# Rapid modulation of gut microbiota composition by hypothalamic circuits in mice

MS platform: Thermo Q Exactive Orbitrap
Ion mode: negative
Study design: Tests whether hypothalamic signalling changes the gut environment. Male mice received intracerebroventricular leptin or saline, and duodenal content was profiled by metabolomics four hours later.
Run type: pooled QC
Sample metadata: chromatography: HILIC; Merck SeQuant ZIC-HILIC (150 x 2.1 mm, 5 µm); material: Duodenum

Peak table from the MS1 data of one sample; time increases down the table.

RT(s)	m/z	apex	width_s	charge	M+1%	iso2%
550	275.0536	4.7e5	10	-	-	-
550	221.9034	3.6e5	29	-	-	-
550	154.0588	3.0e5	13	-	-	-
550	500.2721	2.6e5	13	-	-	-
550	284.1616	1.4e5	32	-	-	-
550	80.9555	1.2e5	58	-	-	-
550	401.2045	1.2e5	13	-	-	-
550	320.1385	9.0e4	29	-	-	-
550	187.0201	8.1e4	29	-	-	-
554	83.9757	3.4e5	32	-	-	-
554	165.8376	1.2e5	32	-	-	-
554	135.8960	6.9e4	42	-	-	-
554	80.9816	4.8e4	23	-	-	-
557	80.9731	4.9e5	23	-	-	-
557	299.9854	4.0e5	19	-	-	-
557	316.1881	4.0e5	32	-	-	-
557	217.0194	3.5e5	13	-	-	-
557	517.9885	2.9e5	16	-	-	-
557	80.9947	1.7e5	39	-	-	-
557	92.9287	1.7e5	36	-	-	-
557	293.0101	1.6e5	16	-	-	-
557	519.9859	1.5e5	13	-	-	-
557	80.9707	1.4e5	19	-	-	-
557	458.9951	1.4e5	16	-	-	-
557	411.9830	1.4e5	16	-	-	-
557	386.1488	7.1e4	23	-	-	-
557	295.0069	6.8e4	13	-	-	-
560	301.9826	7.2e5	19	-	-	-
560	250.9763	6.5e5	16	-	-	-
560	462.9893	6.4e5	16	-	-	-
560	246.9823	6.3e5	19	-	-	-
560	464.9863	5.7e5	16	-	-	-
560	199.9711	4.8e5	19	-	-	-
560	460.9924	4.7e5	16	-	-	-
560	354.9859	3.6e5	16	-	-	-
560	135.0326	3.2e5	90	-	-	-
560	515.9912	3.1e5	16	-	-	-
560	305.9766	2.6e5	19	-	-	-
560	466.9832	2.4e5	16	-	-	-
560	252.9735	2.1e5	16	-	-	-
560	295.1065	2.0e5	23	-	-	-
560	110.9182	2.0e5	19	-	-	-
560	513.9949	2.0e5	16	-	-	-
560	327.4859	1.9e5	16	-	-	-
560	407.9894	1.9e5	16	-	-	-
560	94.9259	1.3e5	42	-	-	-
560	468.9807	9.7e4	13	-	-	-
560	437.4863	8.5e4	13	-	-	-
560	125.0023	8.1e4	32	-	-	-
560	382.4859	7.8e4	13	-	-	-
560	92.0107	6.9e4	42	-	-	-
560	209.8348	6.4e4	19	-	-	-
560	97.9661	4.3e4	13	-	-	-
563	74.9404	6.9e5	23	-	-	-
563	108.9211	6.7e5	19	-	-	-
563	303.9796	6.5e5	19	-	-	-
563	106.9239	5.7e5	19	-	-	-
563	328.4844	4.6e5	16	-	-	-
563	329.4827	4.5e5	16	-	-	-
563	91.9674	4.4e5	19	-	-	-
563	356.9831	4.2e5	16	-	-	-
563	127.9447	4.0e5	26	-	-	-
563	330.4815	3.7e5	16	-	-	-
563	331.4796	2.9e5	16	-	-	-
563	355.9846	2.5e5	16	-	-	-
563	286.9118	2.1e5	23	-	-	-
563	358.9804	1.8e5	16	-	-	-
563	176.9536	1.7e5	16	-	-	-
563	146.9682	1.6e5	16	-	-	-
563	357.9815	1.6e5	16	-	-	-
563	84.9766	1.5e5	32	-	-	-
563	461.9898	1.2e5	13	-	-	-
563	489.4897	1.1e5	16	-	-	-
563	490.4880	1.1e5	13	-	-	-
563	353.9880	1.0e5	13	-	-	-
563	352.9891	1.0e5	13	-	-	-
563	80.9797	9.0e4	32	-	-	-
563	319.0615	7.7e4	16	-	-	-
563	405.9925	7.6e4	13	-	-	-
567	134.8960	5.9e5	49	-	-	-
567	80.9781	4.5e5	29	-	-	-
567	153.8698	4.2e5	29	-	-	-
567	165.0350	3.1e5	13	-	-	-
567	225.0830	3.0e5	13	-	-	-
567	155.8668	2.9e5	29	-	-	-
567	287.0078	2.6e5	20	-	-	-
567	317.0646	2.5e5	19	-	-	-
567	136.8929	1.8e5	49	-	-	-
567	172.8435	1.4e5	26	-	-	-
567	288.9087	1.4e5	29	-	-	-
567	211.9319	1.3e5	29	-	-	-
567	212.9286	1.2e5	29	-	-	-
567	399.2251	5.8e4	61	-	-	-
567	154.8700	4.0e4	13	-	-	-
570	258.1094	7.0e5	13	-	-	-
570	163.8407	6.3e5	29	-	-	-
570	291.0664	5.9e5	13	-	-	-
570	68.9957	5.6e5	10	-	-	-
570	209.0673	5.1e5	13	-	-	-
570	257.0699	4.2e5	13	-	-	-
570	208.9865	3.8e5	80	-	-	-
570	132.9554	3.7e5	19	-	-	-
570	423.2015	3.7e5	16	-	-	-
570	411.1828	3.5e5	13	-	-	-
570	432.1924	3.3e5	13	-	-	-
570	200.9555	2.8e5	48	-	-	-
570	162.8346	2.6e5	23	-	-	-
570	210.9838	2.2e5	103	-	-	-
570	361.0908	2.1e5	19	-	-	-
570	453.2118	1.9e5	23	-	-	-
570	207.8374	1.8e5	29	-	-	-
570	194.9894	1.8e5	42	-	-	-
570	205.8404	1.4e5	16	-	-	-
570	272.0621	1.2e5	13	-	-	-
570	203.7997	9.5e4	19	-	-	-
570	363.0879	9.4e4	16	-	-	-
570	202.9526	8.0e4	58	-	-	-
570	96.9706	5.8e4	16	-	-	-
573	71.0139	5.5e5	16	-	-	-
573	86.0001	5.1e5	70	-	-	-
573	193.8162	5.1e5	16	-	-	-
573	178.9782	4.2e5	70	-	-	-
573	223.9005	3.1e5	26	-	-	-
573	415.2199	3.1e5	13	-	-	-
573	129.0207	3.0e5	70	-	-	-
573	454.2668	2.9e5	19	-	-	-
573	211.0021	2.6e5	23	-	-	-
573	147.0311	2.6e5	29	-	-	-
573	154.9998	2.1e5	35	-	-	-
573	162.8331	2.1e5	32	-	-	-
573	99.0096	2.1e5	48	-	-	-
573	162.9835	2.0e5	74	-	-	-
573	160.8362	1.8e5	26	-	-	-
573	494.2380	1.4e5	19	-	-	-
573	355.1990	1.4e5	42	-	-	-
573	244.9854	1.1e5	71	-	-	-
573	84.0096	8.9e4	48	-	-	-
573	138.0208	8.5e4	73	-	-	-
573	177.0300	7.6e4	26	-	-	-
573	82.9466	7.3e4	32	-	-	-
573	170.8342	6.4e4	39	-	-	-
573	98.9077	6.3e4	16	-	-	-
576	387.2250	3.4e5	16	-	-	-
576	144.9930	3.4e5	70	-	-	-
576	145.0154	3.3e5	35	-	-	-
576	338.1490	3.2e5	26	-	-	-
576	414.2357	2.5e5	13	-	-	-
576	191.0206	2.5e5	39	-	-	-
576	82.9544	1.8e5	23	-	-	-
576	130.9312	1.7e5	96	-	-	-
576	170.8720	1.5e5	16	-	-	-
576	480.2228	1.4e5	26	-	-	-
576	347.1399	1.4e5	13	-	-	-
576	340.1462	1.3e5	39	-	-	-
576	230.9986	1.3e5	73	-	-	-
576	450.2124	1.2e5	19	-	-	-
576	458.2617	1.1e5	23	-	-	-
576	182.9807	1.1e5	51	-	-	-
576	361.1554	1.0e5	26	-	-	-
576	500.2721	1.0e5	32	-	-	-
576	328.1879	9.3e4	13	-	-	-
576	205.0360	7.2e4	54	-	-	-
576	118.9054	6.9e4	29	-	-	-
576	177.0351	4.1e4	16	-	-	-
579	385.2094	9.0e5	13	-	-	-
579	316.1515	7.1e5	16	1	17	-
579	116.0730	7.0e5	13	-	-	-
579	403.2201	4.3e5	10	-	-	-
579	254.0154	4.1e5	23	-	-	-
579	439.1967	4.0e5	10	-	-	-
579	642.3483	4.0e5	13	-	-	-
579	459.2457	3.8e5	19	-	-	-
579	559.3102	3.8e5	16	-	-	-
579	320.1287	3.6e5	23	-	-	-
579	133.0198	2.7e5	64	-	-	-
579	444.2464	2.7e5	19	-	-	-
579	344.1833	2.4e5	13	-	-	-
579	169.0517	1.9e5	67	-	-	-
579	356.1052	1.8e5	13	-	-	-
579	498.2913	1.3e5	16	-	-	-
579	348.1239	1.3e5	16	-	-	-
579	429.2357	1.2e5	16	-	-	-
579	142.9829	1.2e5	35	-	-	-
579	138.8613	6.7e4	103	-	-	-
579	141.9867	5.2e4	70	-	-	-
583	134.8663	8.9e5	70	-	-	-
583	334.1442	7.8e5	16	-	-	-
583	68.9958	7.7e5	22	-	-	-
583	357.2146	4.2e5	13	-	-	-
583	136.8644	4.1e5	103	-	-	-
583	294.1229	3.3e5	26	-	-	-
583	470.2620	3.1e5	16	-	-	-
583	314.1722	2.9e5	13	-	-	-
583	83.0256	2.5e5	70	-	-	-
583	393.1909	2.5e5	13	-	-	-
583	84.9912	2.4e5	67	-	-	-
583	228.9990	2.0e5	48	-	-	-
583	260.8158	1.2e5	23	-	-	-
583	296.1198	1.1e5	29	-	-	-
583	191.8561	9.0e4	19	-	-	-
